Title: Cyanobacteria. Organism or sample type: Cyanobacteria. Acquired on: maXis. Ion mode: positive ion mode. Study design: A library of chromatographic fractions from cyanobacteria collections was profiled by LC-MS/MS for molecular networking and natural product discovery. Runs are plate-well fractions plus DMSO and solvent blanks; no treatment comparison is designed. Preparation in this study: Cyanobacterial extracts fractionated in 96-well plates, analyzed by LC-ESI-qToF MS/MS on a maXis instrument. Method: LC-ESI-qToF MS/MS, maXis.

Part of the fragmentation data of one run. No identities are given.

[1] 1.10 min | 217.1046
97.9946[270],107.0008[377],116.0062[312],137.0011[999],138.0010[252],146.0065[560],148.0078[140],176.0059[333],177.0090[174],217.1034[258].

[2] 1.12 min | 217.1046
97.9939[272],98.9924[84],106.9992[366],116.0055[164],137.0014[999],137.9978[257],146.0066[764],147.0038[251],176.0087[274],217.1017[174].

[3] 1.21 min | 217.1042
97.9939[291],106.9994[320],116.0049[362],137.0012[999],138.0003[403],138.9981[134],140.9957[175],146.0066[825],176.0100[223],217.1022[312].

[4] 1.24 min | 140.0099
97.9951[999],101.0041[275],106.9995[544],108.0015[107],109.0092[338],110.0080[163],115.0055[177],116.0059[434],119.0142[124],123.0054[133].

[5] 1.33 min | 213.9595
97.9946[220],106.9998[300],116.0044[162],125.0090[127],137.0017[999],137.9986[120],146.0076[836],176.0093[430],188.1642[87],195.1294[98].

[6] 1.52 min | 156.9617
97.9934[966],100.9893[98],106.9990[999],108.0000[218],116.0053[890],116.9991[100],118.0045[129],137.0012[559],146.0055[527],147.0053[98].

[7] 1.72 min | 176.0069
97.9944[652],101.0025[542],107.0000[475],116.0049[366],137.0023[999],137.9993[138],144.9870[128],146.0072[861],147.0047[80],158.9608[107].

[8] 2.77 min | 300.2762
137.0653[101],140.1420[200],162.9722[163],209.1495[92],222.1153[96],223.0919[148],229.0413[93],240.9839[90],298.1378[103],300.2758[999].

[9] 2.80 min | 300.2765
140.1431[71],162.9731[202],221.0062[78],222.1066[63],223.9435[91],248.1540[59],257.2462[70],264.2432[85],293.9486[62],300.2787[999].

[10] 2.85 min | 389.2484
136.9734[177],139.0108[104],149.0226[230],149.0924[122],214.9949[113],237.1268[101],253.0848[129],312.0941[104],387.1758[341],389.2490[999].

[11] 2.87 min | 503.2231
93.0686[89],181.1195[91],248.1458[83],264.1414[999],265.1440[171],282.1543[172],343.1184[91],485.2138[268],486.2219[117],503.2233[957].

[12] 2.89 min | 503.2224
247.1308[82],262.1292[99],264.1416[781],265.1454[255],282.1524[212],361.1256[99],485.2140[350],486.2223[102],501.2109[122],503.2215[999].

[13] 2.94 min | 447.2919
199.0384[71],221.1550[64],223.0930[87],276.1274[74],291.1544[64],333.1582[92],338.0988[89],363.6665[66],383.1956[73],447.2918[999].

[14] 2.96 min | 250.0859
105.0341[32],177.0675[26],193.0923[32],217.1226[28],222.0918[570],223.0936[103],224.0956[36],233.1196[27],248.1359[74],250.0872[999].

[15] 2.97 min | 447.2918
142.0876[75],153.0578[74],163.1724[84],189.0828[84],249.1046[109],257.1059[75],405.1483[77],411.2121[81],445.2654[118],447.2914[999].

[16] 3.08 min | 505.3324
247.1280[82],262.1701[70],263.1583[106],264.1478[92],293.1362[92],317.1422[101],484.2353[79],503.2189[132],503.2633[161],505.3333[999].

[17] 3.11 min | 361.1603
121.0597[69],144.0946[68],149.0996[74],231.1001[83],251.2043[71],331.1463[72],345.1584[82],359.1479[107],359.1841[139],361.1612[999].

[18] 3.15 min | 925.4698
173.0157[109],407.2139[101],585.2053[127],655.2611[109],789.9940[202],922.0103[999],922.6495[117],923.0191[421],923.4633[121],925.4688[172].

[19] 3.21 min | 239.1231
135.1131[119],162.9734[83],163.1117[222],165.0917[57],179.0666[57],181.1226[999],182.1272[127],207.1405[108],218.1081[63],237.0814[91].

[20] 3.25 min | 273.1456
129.1124[56],181.0660[52],195.1367[53],211.1368[58],227.1475[55],235.1235[58],255.1629[63],271.1278[66],271.1889[302],273.1471[999].

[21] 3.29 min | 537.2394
194.0253[206],244.1691[218],265.1188[132],290.1189[216],317.1812[119],319.1551[117],389.1839[154],535.2357[149],535.2741[130],537.2417[999].

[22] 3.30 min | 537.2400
122.0603[80],194.0264[93],266.0771[81],290.1220[225],385.1618[85],403.1955[88],425.1638[85],443.2302[93],535.2872[190],537.2402[999].

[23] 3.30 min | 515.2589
247.1257[236],259.1267[122],264.1419[999],265.1426[157],271.1068[99],282.1508[237],293.1283[99],469.2160[278],513.2668[125],515.2597[313].

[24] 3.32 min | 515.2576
247.1233[136],264.1415[999],265.1425[166],266.1393[240],282.1488[153],451.2092[237],452.2220[156],469.2168[476],470.2237[201],515.2611[285].

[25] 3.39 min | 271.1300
138.0408[102],153.0951[121],161.0916[142],165.0923[113],168.8186[98],179.2039[100],185.0044[96],194.1631[104],254.1060[123],271.1306[999].

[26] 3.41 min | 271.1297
85.1145[63],136.0812[66],217.1656[63],229.1043[64],233.1398[82],254.0916[71],255.1374[63],259.9925[63],263.0945[102],271.1310[999].

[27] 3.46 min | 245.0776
125.0045[106],151.1087[120],162.9770[122],168.9926[148],192.0693[126],203.1045[331],209.1506[162],225.0762[164],243.1342[116],245.0777[999].

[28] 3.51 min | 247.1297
93.0705[75],162.9750[72],169.9949[74],201.1077[77],202.9323[85],207.1388[74],235.1173[79],245.0796[128],245.1497[94],247.1317[999].

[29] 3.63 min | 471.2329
149.1385[91],248.1472[999],249.1512[168],250.1423[130],317.1918[97],323.1964[89],345.1283[138],423.3069[89],450.2158[112],471.2340[526].

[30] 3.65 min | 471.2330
187.0739[42],248.1480[853],249.1488[341],250.1456[75],251.1461[52],345.1292[166],346.1323[52],376.1685[42],389.2715[56],471.2343[999].
